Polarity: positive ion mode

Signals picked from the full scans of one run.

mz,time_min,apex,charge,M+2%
115.971,13.23,2.7e1,-,-
223.994,13.25,2.4e1,-,-
184.991,13.26,5.9e1,-,-
186.988,13.26,2.8e1,-,-
142.996,13.26,1.6e1,-,-
145.958,13.27,1.7e1,-,-
100.014,13.27,1.6e1,-,-
158.968,13.28,3.4e1,-,-
526.444,13.28,1.7e1,-,-
141.962,13.29,2.9e1,-,-
113.966,13.31,2.7e1,-,-
141.990,13.32,2.7e1,-,-
435.258,13.32,1.6e1,-,-
509.299,13.33,4.1e1,-,-
182.971,13.33,3.9e1,-,-
261.225,13.33,3.5e1,-,-
137.968,13.33,1.6e1,-,-
340.362,13.34,2.6e1,-,-
338.290,13.34,2.6e1,-,-
154.970,13.35,2.0e1,-,-
101.071,13.35,1.6e1,-,-
313.907,13.35,1.5e1,-,-
541.199,13.35,1.4e1,-,-
492.288,13.36,1.9e1,-,-
143.963,13.37,4.4e1,-,-
312.265,13.37,3.0e1,-,-
465.270,13.40,6.0e1,-,-
143.964,13.41,3.9e1,-,-
335.260,13.41,1.8e1,-,-
531.274,13.41,1.5e1,-,-
112.521,13.42,3.1e1,-,-
290.612,13.42,1.6e1,-,-
154.977,13.44,2.2e1,-,-
243.888,13.45,2.7e1,-,-
539.198,13.46,4.5e1,-,-
243.892,13.46,2.8e1,-,-
158.967,13.50,2.9e1,-,-
541.202,13.50,2.1e1,-,-
443.347,13.50,2.1e1,-,-
336.329,13.50,2.1e1,-,-
447.258,13.50,5.6e1,-,-
111.522,13.50,4.9e1,-,-
112.519,13.50,3.3e1,-,-
141.962,13.50,3.1e1,-,-
186.989,13.51,3.3e1,-,-
165.990,13.51,2.5e1,-,-
473.270,13.52,5.1e1,-,-
223.991,13.52,2.7e1,-,-
140.963,13.52,1.7e1,-,-
142.991,13.53,1.6e1,-,-
271.100,13.53,1.5e1,-,-
529.403,13.54,2.5e1,-,-
474.267,13.56,1.5e1,-,-
290.614,13.57,3.1e1,-,-
270.103,13.57,2.8e1,-,-
336.329,13.57,1.5e1,-,-
483.274,13.58,4.1e1,-,-
443.334,13.58,2.0e1,-,-
141.958,13.59,3.1e1,-,-
448.262,13.59,1.9e1,-,-
509.291,13.60,5.7e1,-,-
417.241,13.60,3.2e1,-,-
243.888,13.60,2.6e1,-,-
186.984,13.61,3.1e1,-,-
473.267,13.61,4.8e1,-,-
113.016,13.62,3.3e1,-,-
302.987,13.62,3.0e1,-,-
510.296,13.62,2.4e1,-,-
142.992,13.62,2.4e1,-,-
399.307,13.62,1.5e1,-,-
110.021,13.64,3.1e1,-,-
578.201,13.64,1.9e1,-,-
241.889,13.65,1.8e1,-,-
483.278,13.66,4.1e1,-,-
537.206,13.66,3.0e1,-,-
541.193,13.66,2.4e1,-,-
137.968,13.66,1.4e1,-,-
113.967,13.67,2.6e1,-,-
101.074,13.67,1.4e1,-,-
539.195,13.67,5.4e1,-,-
537.196,13.67,3.0e1,-,-
505.256,13.68,4.7e1,-,-
245.886,13.68,1.6e1,-,-
284.915,13.68,1.4e1,-,-
448.261,13.69,2.0e1,-,-
113.019,13.70,3.5e1,-,-
277.219,13.71,1.6e1,-,-
182.969,13.72,4.3e1,-,-
101.074,13.72,1.9e1,-,-
443.346,13.72,1.9e1,-,-
336.328,13.73,4.7e1,-,-
270.098,13.74,2.2e1,-,-
143.965,13.75,4.9e1,-,-
154.971,13.75,1.8e1,-,-
184.989,13.76,6.3e1,-,-
312.264,13.76,3.8e1,-,-
141.985,13.76,3.7e1,-,-
465.261,13.77,5.4e1,-,-
144.989,13.78,1.5e1,-,-
113.965,13.79,2.4e1,-,-
142.995,13.79,2.3e1,-,-
284.922,13.80,2.0e1,-,-
243.889,13.81,3.8e1,-,-
525.377,13.81,2.9e1,-,-
112.520,13.82,3.6e1,-,-
158.970,13.82,2.7e1,-,-
165.995,13.82,1.9e1,-,-
245.894,13.82,1.6e1,-,-
141.962,13.83,3.2e1,-,-
545.393,13.83,2.0e1,-,-
117.963,13.83,1.7e1,-,-
182.969,13.83,4.3e1,-,-
141.989,13.83,3.8e1,-,-
263.245,13.83,2.6e1,-,-
241.896,13.83,2.5e1,-,-
313.909,13.83,1.6e1,-,-
137.964,13.83,1.6e1,-,-
482.414,13.83,1.5e1,-,-
491.181,13.84,1.8e1,-,-
417.247,13.86,5.3e1,-,-
141.986,13.87,3.3e1,-,-
115.968,13.87,3.2e1,-,-
223.994,13.88,2.8e1,-,-
145.960,13.88,2.3e1,-,-
186.980,13.89,3.8e1,-,-
140.960,13.89,1.6e1,-,-
145.956,13.89,2.5e1,-,-
143.963,13.90,6.0e1,-,-
184.992,13.91,6.1e1,-,-
141.002,13.92,3.2e1,-,-
138.984,13.93,1.7e1,-,-
101.072,13.94,2.1e1,-,-
186.988,13.95,3.8e1,-,-
142.992,13.95,2.0e1,-,-
313.905,13.97,1.5e1,-,-
243.890,13.98,4.3e1,-,-
140.999,13.99,4.3e1,-,-
141.962,13.99,3.9e1,-,-
100.014,13.99,2.0e1,-,-
158.966,14.00,2.0e1,-,-
114.016,14.01,1.6e1,-,-
140.957,14.01,1.5e1,-,-
165.992,14.02,2.5e1,-,-
241.886,14.02,2.3e1,-,-
417.244,14.04,3.6e1,-,-
101.509,14.04,1.5e1,-,-
223.065,14.04,1.4e1,-,-
182.968,14.05,4.4e1,-,-
445.126,14.05,4.3e1,-,-
337.277,14.05,4.2e1,-,-
263.241,14.06,3.5e1,-,-
141.986,14.07,5.2e1,-,-
263.245,14.07,3.7e1,-,-
110.020,14.07,3.5e1,-,-
284.918,14.07,1.5e1,-,-
142.996,14.08,2.2e1,-,-
355.289,14.08,1.8e1,-,-
182.972,14.09,4.4e1,-,-
485.116,14.09,2.8e1,-,-
297.087,14.10,2.1e1,-,-
112.521,14.11,3.4e1,-,-
156.996,14.11,1.6e1,-,-
223.069,14.11,1.4e1,-,-
158.971,14.11,1.7e1,-,-
352.328,14.12,6.5e1,-,-
601.428,14.12,1.7e1,-,-
337.152,14.13,6.1e1,-,-
333.158,14.13,3.7e1,-,-
337.279,14.13,3.0e1,-,-
182.968,14.14,3.6e1,-,-
223.996,14.16,2.8e1,-,-
113.965,14.16,2.1e1,-,-
261.229,14.17,2.9e1,-,-
483.275,14.18,4.5e1,-,-
1045.621,14.18,2.8e1,-,-
332.155,14.18,2.3e1,-,-
691.414,14.18,1.6e1,-,-
337.157,14.20,5.3e1,-,-
269.093,14.20,3.9e1,-,-
290.615,14.20,3.0e1,-,-
816.427,14.20,1.6e1,-,-
812.530,14.21,2.6e1,-,-
101.075,14.21,2.3e1,-,-
868.320,14.21,1.8e1,-,-
534.425,14.21,1.6e1,-,-
760.400,14.22,1.8e1,-,-
764.399,14.22,3.6e1,-,-
744.512,14.22,3.3e1,-,-
425.294,14.22,2.6e1,-,-
624.825,14.22,1.9e1,-,-
382.704,14.22,1.5e1,-,-
1252.653,14.23,1.7e1,-,-
749.433,14.24,6.5e1,1,-
811.544,14.24,6.2e1,1,-
965.549,14.24,4.9e1,-,-
738.924,14.24,3.8e1,-,-
505.361,14.24,2.7e1,-,-
768.403,14.24,2.4e1,-,-
1096.149,14.24,2.3e1,-,-
754.523,14.24,1.9e1,-,-
284.918,14.24,1.7e1,-,-
489.371,14.24,1.6e1,-,-
806.401,14.25,6.1e1,1,-
707.406,14.25,4.0e1,-,-
487.347,14.25,3.3e1,-,-
653.304,14.25,2.0e1,-,-
1094.672,14.25,2.0e1,2,-
852.412,14.25,1.6e1,-,-
383.195,14.26,4.6e1,2,-
537.194,14.26,4.4e1,-,-
1194.754,14.26,4.2e1,1,-
1251.666,14.26,4.2e1,1,-
738.431,14.26,3.9e1,-,-
353.275,14.26,3.8e1,-,-
764.384,14.26,3.2e1,-,-
562.335,14.26,2.8e1,-,-
254.091,14.26,2.1e1,-,-
1247.667,14.26,2.1e1,1,-
272.201,14.26,1.7e1,-,-
313.911,14.26,1.4e1,-,-
1193.733,14.27,5.4e1,-,-
1249.666,14.27,5.1e1,-,-
561.336,14.27,3.4e1,-,-
536.200,14.27,2.6e1,-,-
867.313,14.27,2.2e1,-,-
895.466,14.27,1.6e1,-,-
767.397,14.27,4.3e1,-,-
741.929,14.27,2.7e1,-,-
489.361,14.27,2.5e1,-,-
425.283,14.27,2.0e1,-,-
654.290,14.27,1.7e1,2,-
574.409,14.27,1.5e1,-,-
672.430,14.28,4.6e1,-,-
312.265,14.28,4.1e1,-,-
626.827,14.28,3.9e1,-,-
649.417,14.28,3.2e1,-,-
597.417,14.28,1.6e1,-,-
291.116,14.28,1.5e1,-,-
615.414,14.29,6.5e1,-,-
624.330,14.29,2.9e1,2,-
635.426,14.29,2.7e1,-,-
335.157,14.30,2.6e1,-,-
142.997,14.30,1.9e1,-,-
1019.446,14.30,1.8e1,-,-
570.479,14.30,1.8e1,-,-
673.441,14.31,2.6e1,-,-
269.183,14.31,2.5e1,-,-
707.417,14.31,2.3e1,-,-
893.475,14.31,2.1e1,-,-
272.099,14.31,1.6e1,-,-
182.969,14.32,4.2e1,-,-
100.013,14.32,1.7e1,-,-
506.258,14.33,3.0e1,-,-
466.441,14.33,2.0e1,-,-
145.956,14.34,2.4e1,-,-
947.535,14.34,1.7e1,-,-
574.400,14.34,1.6e1,-,-
468.269,14.34,1.4e1,-,-
1021.456,14.35,3.1e1,1,-
182.972,14.36,4.4e1,-,-
300.989,14.36,2.1e1,-,-
967.551,14.36,1.8e1,-,-
243.893,14.37,3.1e1,-,-
141.986,14.38,3.5e1,-,-
543.193,14.38,2.6e1,-,-
115.968,14.38,2.5e1,-,-
284.915,14.38,1.7e1,-,-
466.431,14.38,1.5e1,-,-
536.190,14.39,3.2e1,-,-
502.225,14.39,2.9e1,-,-
417.253,14.39,2.5e1,-,-
158.970,14.39,2.5e1,-,-
241.892,14.39,2.0e1,-,-
987.537,14.39,1.9e1,-,-
537.202,14.41,6.4e1,-,-
290.614,14.41,5.6e1,-,-
506.256,14.41,4.7e1,-,-
165.992,14.41,1.7e1,-,-
1024.480,14.41,1.6e1,-,-
245.887,14.41,1.4e1,-,-
165.998,14.42,1.7e1,-,-
485.284,14.42,1.5e1,-,-
312.267,14.43,5.3e1,-,-
186.989,14.43,2.9e1,-,-
243.890,14.43,2.6e1,-,-
452.413,14.43,1.7e1,-,-
514.309,14.43,1.5e1,-,-
579.203,14.44,2.0e1,-,-
433.239,14.44,1.9e1,-,-
538.198,14.45,2.9e1,-,-
142.992,14.45,2.4e1,-,-
304.977,14.45,2.1e1,-,-
599.412,14.45,1.6e1,-,-
547.182,14.45,1.4e1,-,-
269.102,14.48,3.6e1,-,-
639.128,14.48,3.1e1,-,-
539.693,14.48,1.6e1,-,-
182.965,14.49,4.3e1,-,-
781.335,14.49,1.7e1,-,-
687.117,14.49,1.6e1,-,-
352.325,14.49,1.5e1,-,-
442.468,14.49,1.7e1,-,-
284.920,14.50,1.8e1,-,-
780.323,14.50,1.4e1,-,-
536.198,14.51,3.9e1,-,-
987.526,14.51,3.0e1,-,-
417.246,14.51,2.0e1,-,-
272.095,14.51,1.9e1,-,-
502.226,14.52,4.1e1,-,-
291.617,14.52,3.4e1,-,-
493.217,14.52,2.1e1,-,-
291.114,14.52,1.9e1,-,-
1019.474,14.53,2.2e1,-,-
223.995,14.54,3.4e1,-,-
685.125,14.54,2.8e1,-,-
507.266,14.54,2.7e1,-,-
543.202,14.54,2.2e1,-,-
606.607,14.54,1.5e1,-,-
300.984,14.55,2.2e1,-,-
485.293,14.55,2.1e1,-,-
778.550,14.55,1.7e1,-,-
781.818,14.55,1.6e1,-,-
763.465,14.55,5.6e1,-,-
538.193,14.55,3.7e1,-,-
1023.472,14.55,3.7e1,1,-
497.315,14.55,1.6e1,-,-
433.248,14.56,2.5e1,-,-
512.731,14.56,2.1e1,-,-
272.102,14.56,2.0e1,-,-
158.970,14.56,1.8e1,-,-
100.014,14.56,1.5e1,-,-
562.536,14.56,1.4e1,-,-
511.236,14.57,5.9e1,2,-
182.968,14.57,4.6e1,-,-
786.542,14.57,1.8e1,-,-
165.994,14.57,1.4e1,-,-
312.267,14.58,6.3e1,-,-
506.266,14.58,5.7e1,-,-
578.201,14.58,5.1e1,-,-
302.982,14.58,3.7e1,-,-
580.208,14.58,2.1e1,-,-
641.121,14.58,2.0e1,-,-
540.694,14.58,1.9e1,-,-
144.988,14.58,1.8e1,-,-
561.427,14.58,1.7e1,-,-
503.228,14.59,2.9e1,1,-
759.527,14.59,1.6e1,-,-
709.143,14.59,1.5e1,-,-
142.993,14.59,1.5e1,-,-
449.261,14.60,6.2e1,-,-
947.529,14.60,3.1e1,-,-
284.915,14.60,1.9e1,-,-
182.194,14.60,1.4e1,-,-
511.234,14.60,4.5e1,-,-
243.888,14.60,3.2e1,-,-
1022.467,14.60,3.0e1,-,-
271.603,14.60,2.6e1,-,-
521.237,14.61,2.5e1,-,-
988.535,14.61,2.0e1,-,-
468.452,14.61,2.0e1,-,-
948.545,14.61,1.8e1,-,-
640.123,14.61,1.6e1,-,-
433.238,14.62,2.8e1,-,-
592.580,14.62,1.7e1,-,-
506.491,14.62,1.6e1,-,-
140.998,14.63,3.8e1,-,-
291.612,14.63,3.1e1,-,-
241.889,14.63,2.3e1,-,-
968.566,14.63,2.1e1,-,-
452.375,14.63,1.5e1,-,-
1018.478,14.63,1.4e1,-,-
141.987,14.64,3.7e1,-,-
144.983,14.64,1.6e1,-,-
269.098,14.65,4.2e1,-,-
485.298,14.65,1.9e1,-,-
737.379,14.65,3.3e1,-,-
732.441,14.65,3.2e1,-,-
600.414,14.65,2.2e1,-,-
654.337,14.66,5.3e1,-,-
682.372,14.66,3.3e1,-,-
186.985,14.66,3.1e1,-,-
659.288,14.66,2.8e1,1,-
639.129,14.67,3.4e1,-,-
321.201,14.67,1.5e1,-,-
727.491,14.68,2.3e1,-,-
531.381,14.68,1.6e1,-,-
529.402,14.69,5.3e1,-,-
639.320,14.69,2.1e1,-,-
536.521,14.69,1.6e1,-,-
731.436,14.70,6.5e1,-,-
685.142,14.70,2.7e1,-,-
241.889,14.70,2.3e1,-,-
552.549,14.70,1.7e1,-,-
506.268,14.71,4.1e1,-,-
726.492,14.71,4.1e1,-,-
616.419,14.71,2.6e1,-,-
599.414,14.71,2.2e1,-,-
566.568,14.71,2.1e1,-,-
538.531,14.71,1.6e1,-,-
582.221,14.71,1.4e1,-,-
